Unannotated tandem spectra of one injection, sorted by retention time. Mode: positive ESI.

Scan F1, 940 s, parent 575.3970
575.3911 100
471.2246 39
394.9953 16
274.1114 14
534.9810 14
344.2013 13

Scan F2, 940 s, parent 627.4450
153.0942 100
586.4881 83
355.2568 72
320.1521 69
546.9850 67
107.9651 61
184.9798 61
582.3629 58
526.0708 56
149.0069 53

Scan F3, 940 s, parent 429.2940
90.9807 100
383.1570 100
123.9414 49
401.2113 46

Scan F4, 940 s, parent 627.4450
588.3478 100
607.0756 77
521.3665 62
592.8156 51
173.0213 46

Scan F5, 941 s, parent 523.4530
261.1663 100
363.2966 100
177.1267 93
286.0331 83
285.9541 80
323.2813 73
89.0565 70
341.1682 67
350.3403 63

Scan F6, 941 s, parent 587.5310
531.3740 100
140.9889 48
547.4835 48
527.3798 46
323.1111 44
515.3087 38
560.2934 38
261.0442 36

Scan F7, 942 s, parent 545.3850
344.1505 100
161.0225 92
227.0853 40
318.2570 31
341.0191 29
291.1103 27
343.0120 27
489.6594 25
280.1969 24

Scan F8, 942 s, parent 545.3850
205.0484 100
376.2204 98
217.0516 65
287.0796 65
264.1154 63
274.9704 51

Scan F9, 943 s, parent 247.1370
124.0872 100
107.0635 15
125.0903 14
148.0951 11
125.1042 9
148.0861 9
107.0577 4
148.0766 4
103.9869 4

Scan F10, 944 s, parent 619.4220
619.4277 100
337.2464 47
329.7900 34
602.3704 15

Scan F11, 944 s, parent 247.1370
124.0870 100
124.0971 23
148.0882 18
125.0884 9

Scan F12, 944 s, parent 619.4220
619.4191 100
475.0873 84
133.0887 56
239.1604 54
536.9611 35

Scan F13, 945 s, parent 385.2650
385.2678 100
163.0757 66
133.0647 47
339.1702 40
344.1784 33

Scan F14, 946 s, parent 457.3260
229.0699 100
251.9054 79
161.0179 55
283.2521 50
136.0784 45
179.0402 43
187.1084 43
275.1104 43

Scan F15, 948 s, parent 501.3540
295.1682 100
125.1049 58
296.3310 49
418.9949 42
215.0723 37
267.0399 34
445.3412 31

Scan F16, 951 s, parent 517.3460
221.0850 100
461.5415 92
322.7826 76
229.0289 61
357.3939 55
374.9613 50
169.1978 47
377.7702 47

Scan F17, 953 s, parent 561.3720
445.2902 100
477.9925 100
364.1134 92
343.1304 83
195.1182 75

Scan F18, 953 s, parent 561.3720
263.1295 100
561.3654 89
521.4438 68
478.1077 58
282.9704 40
289.0974 40
151.0971 38
342.9353 38
377.2374 36

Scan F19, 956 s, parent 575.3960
195.1241 100
245.0921 34
301.0562 17
338.9256 17
428.0127 17
531.4427 16

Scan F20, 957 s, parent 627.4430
417.2238 100
458.9902 67
177.1135 58
587.5290 56
133.0870 50
254.9449 50
415.2494 50
457.7987 50

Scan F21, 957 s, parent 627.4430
280.1255 100
104.1111 54
563.3889 33
386.2437 30
587.5640 30
615.6037 30
353.2069 29
550.3527 29
107.9641 26
309.1782 26

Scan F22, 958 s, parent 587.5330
587.5406 100
118.0935 24
182.9760 17
228.8936 17
269.1466 14
281.8467 14
90.0653 13
385.1708 12

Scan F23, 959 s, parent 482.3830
441.3007 100
442.3052 44
89.0670 10
133.0851 8
89.0599 8
263.0923 7
442.2799 5
315.1682 5
177.1115 5

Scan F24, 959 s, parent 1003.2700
920.9390 100
719.0088 81
778.9855 55
226.9548 50
547.2078 50
735.8922 48
373.1015 45
782.2167 45
725.4982 43
944.6984 43

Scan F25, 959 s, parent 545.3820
134.9419 100
463.9775 81
144.1479 39
267.9443 38
353.1646 30
363.1778 28
500.2835 28
516.2908 26

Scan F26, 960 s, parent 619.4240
277.0373 100
57.0673 96
157.0787 88
354.0393 88
139.9178 83
201.2457 83
471.1389 83
390.0771 75

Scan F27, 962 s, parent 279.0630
201.0466 100
202.0484 11

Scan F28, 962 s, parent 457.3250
281.1964 100
155.0102 64
187.0739 59
373.1728 54
133.1019 49

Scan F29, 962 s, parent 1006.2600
933.1382 100
719.9677 78
443.0276 65
988.9445 57
690.4630 48
739.8993 46
964.9291 46
705.4702 41
245.1531 39
313.9233 39

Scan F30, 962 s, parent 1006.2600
1006.2702 100
285.1469 17
991.0587 8
632.9229 6
359.0591 6
328.1116 5
803.2289 5
976.6976 5

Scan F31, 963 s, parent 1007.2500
1007.2427 100
986.7890 5
463.8592 3
926.9356 3

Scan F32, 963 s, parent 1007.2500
1007.2468 100
162.0259 5
261.1507 5
836.4541 4
734.4438 4
966.8954 3
296.9276 2
582.8238 2

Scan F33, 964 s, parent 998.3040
371.1007 100
445.1205 47
372.1104 37
503.1163 32
371.1129 32
429.0869 30
297.0921 26
355.0714 22
281.0565 17
446.1222 12

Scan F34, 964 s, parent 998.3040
371.1036 100
445.1258 43
355.0734 34
429.0856 34
372.1053 30
356.0784 20
504.1190 19
445.1044 17
389.1158 16
223.0608 13

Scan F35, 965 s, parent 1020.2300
1020.2275 100
357.0483 18
725.9219 13
850.2124 10
358.0002 9
760.0455 8
514.9240 7
720.4868 7
662.3170 7
668.5345 7

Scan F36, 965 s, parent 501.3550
295.1837 100
421.8967 53
239.0314 31
335.8037 28
137.0571 25
281.0418 24
499.7080 24
231.0552 21

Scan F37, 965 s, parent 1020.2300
1020.2194 100
584.2849 12
554.9467 7
454.2178 6
278.9271 5
305.2514 4
505.2028 4
700.4384 4

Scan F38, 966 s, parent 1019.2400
903.1744 100
977.9856 81
115.0844 75
494.1747 72
777.8178 69
188.9465 62

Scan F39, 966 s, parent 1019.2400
1019.2322 100
743.6432 5
933.8463 4
751.6387 4
796.9692 3
847.6471 3
725.0835 3
1001.8979 3

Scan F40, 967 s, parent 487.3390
175.0401 100
134.9863 69
145.9987 69
312.2948 69
479.5078 66

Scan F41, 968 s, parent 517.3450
517.3513 100
223.0992 37
383.0747 25
474.8457 25
245.1194 24
319.2268 20
364.9842 20
305.2062 18
253.0933 17
165.0619 16

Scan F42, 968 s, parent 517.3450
174.1064 100
499.2040 75
462.2461 56
317.1920 53
175.9491 50
291.1121 50

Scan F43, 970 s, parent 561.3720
561.3700 100
311.1281 94
263.2889 74
439.8012 69
482.5386 61
191.1427 49
359.0950 47
195.1235 45
156.9815 36
357.1451 33

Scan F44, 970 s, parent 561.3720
517.4285 100
561.3641 63

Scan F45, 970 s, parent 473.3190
445.3063 100
446.2345 51
189.0492 49
389.1374 49
433.1592 49
389.1913 46
415.0325 46

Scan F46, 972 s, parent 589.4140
589.4225 100
225.1031 9
246.1002 7
391.9054 6
523.1437 6
270.1405 6
94.0653 5
204.1086 5

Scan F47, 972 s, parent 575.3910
575.3980 100
230.0287 16
529.2864 11
326.0197 9
474.5118 8
357.1438 7
205.0474 6
259.1286 6
349.1926 6
493.3533 6

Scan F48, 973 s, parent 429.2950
287.1348 100
167.0387 83
426.2543 67
115.9911 48

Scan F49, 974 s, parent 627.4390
273.0335 100
363.9768 96
428.1447 93
587.9234 86
605.0028 75
133.0863 71
105.0433 64

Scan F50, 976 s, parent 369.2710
285.2268 100
207.1068 91
369.2717 79
163.1132 52
271.0979 46
207.1402 45
149.0969 34
165.0834 33
323.1915 31
158.9748 30

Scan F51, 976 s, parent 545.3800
282.9941 100
271.0598 74
426.2796 71
500.3051 62
536.1196 62
228.8615 59
151.1073 56
308.9865 53
500.2823 53

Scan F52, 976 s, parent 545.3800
545.3853 100
279.9928 22
529.0922 17
366.8476 15
202.0537 13
454.2672 11
291.1193 11
349.1761 11

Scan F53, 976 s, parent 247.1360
124.0874 100
124.0946 37
148.0880 31
107.0625 12
125.0934 6
125.1040 4

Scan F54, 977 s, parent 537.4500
496.9568 100
235.0943 79
81.0705 61
405.2173 55
297.2523 50
537.4501 50
535.6002 47

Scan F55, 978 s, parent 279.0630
201.0473 100
202.0500 7

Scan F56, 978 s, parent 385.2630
301.1815 100
297.9269 96
133.0635 86
259.1306 86
175.0391 79
259.0922 75
162.0212 71
171.0182 71
301.1672 71

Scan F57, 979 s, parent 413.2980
158.9706 100
116.1085 82
264.9642 64
273.0400 64

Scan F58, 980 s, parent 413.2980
304.1666 100
300.1918 86
147.1034 77
326.9805 71
369.2033 71
225.1022 60
395.1808 57
195.1117 54
184.9802 51
195.0669 51

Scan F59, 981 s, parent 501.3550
415.2382 100
291.1561 65
135.0831 47
285.0791 47
147.0066 42
291.1962 42
499.1938 42

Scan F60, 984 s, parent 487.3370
195.1069 100
287.0834 74

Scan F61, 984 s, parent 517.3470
365.1502 100
463.2420 68

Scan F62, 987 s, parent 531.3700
206.0924 100
262.9451 62
300.9820 43
486.1676 42
335.9757 35
419.3311 29
421.0498 28
247.1243 26
277.0710 26

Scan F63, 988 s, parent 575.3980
371.8934 100
408.9640 76
422.9803 66
392.0264 61
243.9482 59
534.3715 56
462.9630 51
515.3616 51
114.8921 49
218.9164 49

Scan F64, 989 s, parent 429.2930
158.9626 100
90.9755 46
226.9517 20
312.1338 17
188.0408 16
345.1686 12
303.1207 10

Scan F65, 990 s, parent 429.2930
158.9660 100
90.9785 36
226.9521 21
249.1467 11
249.9816 10
283.9688 10
261.1326 9
141.9473 8

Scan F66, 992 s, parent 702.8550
362.9301 100
430.9207 51
226.9516 50
226.9636 22
430.9037 21
363.9387 13
294.9452 8
391.1878 8
143.9823 6
362.9705 5

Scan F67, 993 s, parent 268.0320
211.0061 100
210.0081 78
227.0337 38
186.0092 33
168.9904 26
103.9563 23
168.9830 23
238.1369 22
166.8945 22
127.9538 20

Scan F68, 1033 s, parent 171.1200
89.9416 100
112.9632 31
71.9324 21
72.9394 20
84.9625 12
72.9319 10
71.9263 9
156.0719 7
77.0407 7
96.9297 5

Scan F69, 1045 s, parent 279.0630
201.0471 100
202.0499 9

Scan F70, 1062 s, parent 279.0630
201.0475 100
202.0519 16
173.0529 5

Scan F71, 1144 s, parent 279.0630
201.0466 100
202.0476 5

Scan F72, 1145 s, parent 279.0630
201.0464 100
202.0497 13
173.0580 5

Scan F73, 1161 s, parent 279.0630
201.0468 100
202.0453 8
202.0576 4

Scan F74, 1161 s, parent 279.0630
201.0474 100
173.0520 4
202.0482 4

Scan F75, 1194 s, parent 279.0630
201.0471 100
202.0528 11

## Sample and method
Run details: run type: blank
Study: CoverCrop RootExudates LCMS/MS DDA
